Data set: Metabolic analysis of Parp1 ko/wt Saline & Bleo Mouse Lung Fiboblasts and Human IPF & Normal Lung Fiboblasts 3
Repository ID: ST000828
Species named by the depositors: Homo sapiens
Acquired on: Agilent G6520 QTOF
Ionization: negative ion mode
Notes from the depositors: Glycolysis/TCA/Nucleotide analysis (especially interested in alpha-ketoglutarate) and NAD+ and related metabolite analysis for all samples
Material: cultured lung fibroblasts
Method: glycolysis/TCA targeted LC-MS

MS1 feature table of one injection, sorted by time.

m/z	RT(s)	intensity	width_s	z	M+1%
212.926	1430	6.2e2	31	-	-
338.896	1431	5.8e2	6	-	-
338.986	1432	7.3e2	5	-	-
186.973	1433	7.3e2	24	-	-
440.871	1433	6.1e2	32	-	-
256.235	1434	1.2e3	56	-	-
255.822	1434	6.1e2	42	-	-
263.050	1435	6.9e2	16	-	-
299.005	1435	6.9e2	22	-	-
331.913	1436	7.3e2	8	-	-
306.859	1436	6.1e2	10	-	-
193.053	1438	1.3e3	44	-	-
306.075	1438	1.1e3	33	-	-
982.299	1438	8.2e2	6	-	-
211.929	1438	6.8e2	12	-	-
332.914	1439	1.3e3	227	-	-
156.989	1439	5.8e2	7	-	-
337.897	1441	7.5e2	61	-	-
171.135	1441	6.6e2	17	-	-
134.892	1442	8.2e2	13	-	-
338.892	1442	7.1e2	25	-	-
227.200	1442	6.3e2	33	-	-
331.918	1443	9.0e2	35	-	-
440.872	1443	5.9e2	35	-	-
325.012	1443	5.8e2	13	-	-
335.902	1444	8.1e2	32	-	-
806.232	1445	1.0e3	8	-	-
219.844	1445	6.8e2	39	-	-
285.099	1446	1.3e3	100	-	-
294.988	1446	5.7e2	9	-	-
261.057	1447	1.4e3	52	-	-
909.053	1449	7.8e2	21	-	-
284.264	1449	6.3e2	18	-	-
313.907	1450	8.6e2	77	-	-
248.972	1451	1.3e3	13	-	-
380.903	1451	7.6e2	28	-	-
233.923	1452	1.2e3	43	-	-
152.937	1452	7.3e2	58	-	-
1176.243	1453	8.6e2	7	-	-
1005.974	1453	7.6e2	13	-	-
